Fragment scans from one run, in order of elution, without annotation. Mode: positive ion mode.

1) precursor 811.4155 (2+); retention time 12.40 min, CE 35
m_z: [666.141,666.931,680.193,680.999,722.919,736.799,737.486,788.504,793.817,801.957,995.440,1065.418,1066.365,1164.554,1165.483,1166.467,1222.573]
height: [17,5,50,19,16,100,33,22,11,5,4,5,8,10,20,7,8]

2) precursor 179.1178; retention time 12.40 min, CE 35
m_z: [84.091,95.038,104.972,116.131,117.150,119.090,122.085,123.081,133.074,134.077,137.992,148.164,150.978,158.027,161.197,162.048,163.091,170.136]
height: [5,6,6,6,7,4,5,14,50,6,47,7,100,76,98,23,10,22]

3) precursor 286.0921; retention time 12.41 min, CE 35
m_z: [124.093,152.104,153.188,154.197,250.075,268.055]
height: [100,12,4,5,20,14]

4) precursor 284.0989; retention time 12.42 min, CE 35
m_z: [152.071]
height: [100]

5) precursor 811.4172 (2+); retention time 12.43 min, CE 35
m_z: [666.260,680.267,680.958,722.836,723.487,736.753,737.462,788.349,788.964,793.222,794.079,1065.539,1066.447,1164.618,1165.539,1166.558,1222.424]
height: [15,57,16,13,5,100,37,22,11,5,8,4,7,12,17,6,9]

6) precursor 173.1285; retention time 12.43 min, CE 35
m_z: [126.993,130.145,132.156,145.192,155.067,156.124,164.024]
height: [4,5,23,10,22,100,8]

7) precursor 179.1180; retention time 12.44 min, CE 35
m_z: [83.071,116.126,128.983,132.025,133.021,135.030,138.138,143.147,147.079,151.095,155.907,156.813,158.106,158.816,161.147,166.948,170.013,170.910]
height: [9,20,13,4,96,12,38,10,67,74,22,15,36,9,100,15,8,6]

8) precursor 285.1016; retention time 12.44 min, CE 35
m_z: [152.105,153.073]
height: [92,100]

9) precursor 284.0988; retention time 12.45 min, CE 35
m_z: [152.099]
height: [100]

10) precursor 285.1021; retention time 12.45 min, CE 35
m_z: [152.114,153.105]
height: [84,100]

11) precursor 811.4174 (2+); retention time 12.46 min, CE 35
m_z: [666.242,680.261,680.998,722.809,728.699,736.920,737.861,788.366,789.260,793.721,1066.509,1164.493,1165.504,1222.539]
height: [11,41,11,9,4,100,4,14,5,7,5,6,16,6]

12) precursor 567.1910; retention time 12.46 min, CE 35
m_z: [284.147,434.058]
height: [100,4]

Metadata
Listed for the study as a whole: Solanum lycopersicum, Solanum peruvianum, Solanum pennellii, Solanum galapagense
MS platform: LTQ-FT (Thermo Fisher Scientific)
Sample: organism: Solanum habrochaites; cultivar: LA1777; tissue: fruit
Title: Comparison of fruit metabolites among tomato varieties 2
